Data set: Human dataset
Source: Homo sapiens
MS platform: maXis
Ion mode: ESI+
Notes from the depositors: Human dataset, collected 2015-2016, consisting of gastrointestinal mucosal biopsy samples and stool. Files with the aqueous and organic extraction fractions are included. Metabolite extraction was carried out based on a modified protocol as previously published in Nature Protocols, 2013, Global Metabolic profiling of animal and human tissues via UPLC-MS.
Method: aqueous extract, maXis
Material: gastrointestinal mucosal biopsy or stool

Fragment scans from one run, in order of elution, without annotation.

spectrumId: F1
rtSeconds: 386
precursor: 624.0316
mz_array: [624.034, 622.029, 558.016, 541.005, 540.005, 477.989, 475.992, 457.983, 455.986, 415.970, 413.975, 393.970, 351.959, 331.953, 289.943]
intensity_array: [1.72, 100.00, 4.43, 1.81, 10.93, 4.97, 3.11, 1.03, 2.83, 2.24, 2.30, 2.58, 1.15, 1.52, 1.12]

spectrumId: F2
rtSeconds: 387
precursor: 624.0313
mz_array: [624.031, 622.029, 558.016, 541.006, 540.005, 477.988, 475.992, 455.985, 415.972, 413.975, 393.970, 351.958, 331.953, 269.936]
intensity_array: [2.50, 100.00, 3.65, 1.50, 11.51, 4.48, 2.69, 2.66, 1.72, 2.07, 3.39, 1.40, 1.68, 1.03]

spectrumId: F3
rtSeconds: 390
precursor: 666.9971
mz_array: [626.419, 624.040, 623.028, 622.027, 556.381, 550.037, 547.792, 540.003, 527.942, 520.116, 519.015, 481.803, 469.151, 454.076, 409.028, 394.064, 374.720, 342.757, 331.208, 322.979, 321.046, 317.172, 317.108, 245.082, 158.971, 143.155, 115.086, 100.036]
intensity_array: [3.38, 5.10, 15.97, 100.00, 3.44, 4.21, 3.27, 18.13, 3.27, 3.55, 3.10, 3.77, 3.60, 3.60, 3.16, 3.49, 3.27, 3.22, 4.99, 3.10, 3.33, 3.10, 3.60, 3.10, 3.44, 4.60, 3.10, 3.44]

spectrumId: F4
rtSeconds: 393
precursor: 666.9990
mz_array: [624.035, 623.027, 622.109, 622.026, 621.122, 592.464, 558.008, 540.001, 478.989, 475.983, 396.028, 393.966, 366.451, 326.149, 317.983, 317.140, 267.918, 264.147, 261.084, 236.132, 226.976, 210.152, 195.113, 173.127, 164.104, 143.083, 140.110, 120.079]
intensity_array: [6.43, 23.27, 5.38, 100.00, 4.67, 3.07, 3.27, 11.05, 3.22, 5.22, 3.22, 4.12, 3.77, 3.42, 3.16, 3.62, 3.16, 3.07, 3.16, 3.92, 3.02, 3.27, 4.02, 3.27, 3.77, 3.12, 2.96, 3.12]

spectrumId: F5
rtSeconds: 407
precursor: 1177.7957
mz_array: [1100.118, 1082.572, 1048.594, 1048.092, 997.547, 997.093, 982.537, 950.515, 889.015, 831.796, 824.017, 823.515, 789.690, 773.486, 467.160, 460.249, 416.196, 391.173, 345.138, 287.093, 265.114, 259.105, 242.144, 226.078, 215.184, 190.778, 129.102, 120.079]
intensity_array: [21.58, 22.36, 23.68, 32.37, 22.11, 27.91, 22.90, 39.21, 25.27, 20.79, 35.52, 27.10, 20.53, 33.42, 23.43, 22.11, 28.69, 28.42, 22.11, 23.95, 20.26, 29.47, 41.31, 25.78, 23.43, 20.26, 100.00, 46.58]

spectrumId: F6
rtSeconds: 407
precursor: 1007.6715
mz_array: [996.589, 824.511, 824.012, 773.001, 716.940, 716.442, 713.345, 469.225, 440.213, 318.152, 277.120, 260.107, 259.105, 258.142, 243.118, 240.133, 231.096, 216.097, 205.098, 201.119, 197.126, 187.143, 186.123, 129.101, 129.066, 121.083, 120.080, 110.070]
intensity_array: [31.88, 18.64, 25.12, 19.41, 21.11, 24.50, 19.10, 18.80, 18.03, 21.88, 22.03, 18.80, 20.80, 19.10, 24.66, 20.19, 20.19, 42.38, 24.04, 22.19, 18.64, 22.50, 22.50, 92.29, 18.33, 19.41, 100.00, 18.18]

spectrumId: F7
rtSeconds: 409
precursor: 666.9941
mz_array: [626.279, 624.034, 623.031, 622.027, 603.142, 602.029, 545.258, 539.997, 531.996, 518.458, 434.987, 416.004, 413.988, 399.965, 392.842, 343.117, 336.225, 323.194, 311.972, 284.118, 264.105, 263.057, 260.141, 252.134, 211.107, 155.110, 136.075, 102.046]
intensity_array: [7.25, 7.82, 21.18, 100.00, 4.45, 4.52, 4.88, 13.35, 4.59, 5.24, 5.53, 5.17, 4.59, 5.03, 4.95, 5.60, 4.59, 4.45, 5.03, 4.45, 5.46, 4.45, 6.03, 4.59, 5.17, 4.81, 4.59, 4.88]

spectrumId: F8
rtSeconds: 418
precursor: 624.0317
mz_array: [624.032, 622.029, 558.014, 541.007, 540.004, 477.987, 475.991, 455.986, 415.971, 413.976, 393.969, 351.958, 331.953]
intensity_array: [2.22, 100.00, 4.41, 1.56, 12.14, 4.78, 3.79, 2.56, 1.66, 1.91, 2.96, 1.43, 1.97]

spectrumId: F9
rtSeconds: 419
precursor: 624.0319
mz_array: [624.031, 622.029, 558.015, 541.008, 540.005, 477.987, 475.992, 455.986, 415.971, 413.976, 393.970, 351.960, 331.952, 289.942]
intensity_array: [1.77, 100.00, 3.79, 1.55, 11.16, 5.58, 2.68, 2.93, 1.78, 2.00, 3.01, 1.36, 2.13, 1.06]

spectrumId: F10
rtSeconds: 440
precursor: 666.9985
mz_array: [623.030, 622.138, 622.024, 602.018, 601.059, 586.918, 556.789, 540.002, 538.822, 485.756, 475.985, 457.986, 449.025, 411.198, 359.246, 343.935, 338.651, 333.945, 326.116, 322.218, 253.091, 247.969, 239.171, 229.158, 177.022, 131.080, 129.069, 125.109]
intensity_array: [13.18, 9.70, 100.00, 11.58, 6.12, 5.93, 5.65, 11.21, 5.46, 6.68, 5.93, 5.27, 5.18, 5.27, 5.27, 5.65, 5.84, 5.27, 5.55, 5.37, 5.37, 6.68, 5.37, 5.46, 5.84, 5.65, 6.97, 7.25]

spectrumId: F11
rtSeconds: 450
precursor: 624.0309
mz_array: [624.032, 622.029, 558.014, 541.008, 540.005, 477.988, 475.992, 455.987, 415.971, 413.975, 393.969, 351.958, 331.952, 289.941]
intensity_array: [1.92, 100.00, 3.64, 1.69, 11.23, 4.90, 3.41, 2.43, 1.70, 2.15, 3.52, 1.13, 1.83, 1.23]

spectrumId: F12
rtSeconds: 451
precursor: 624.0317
mz_array: [624.032, 622.029, 558.016, 541.005, 540.005, 477.988, 475.992, 455.985, 415.972, 413.975, 393.969, 351.958, 331.953, 289.942]
intensity_array: [2.26, 100.00, 4.17, 1.48, 11.78, 5.29, 3.23, 2.51, 1.87, 2.02, 3.39, 1.60, 1.71, 1.17]
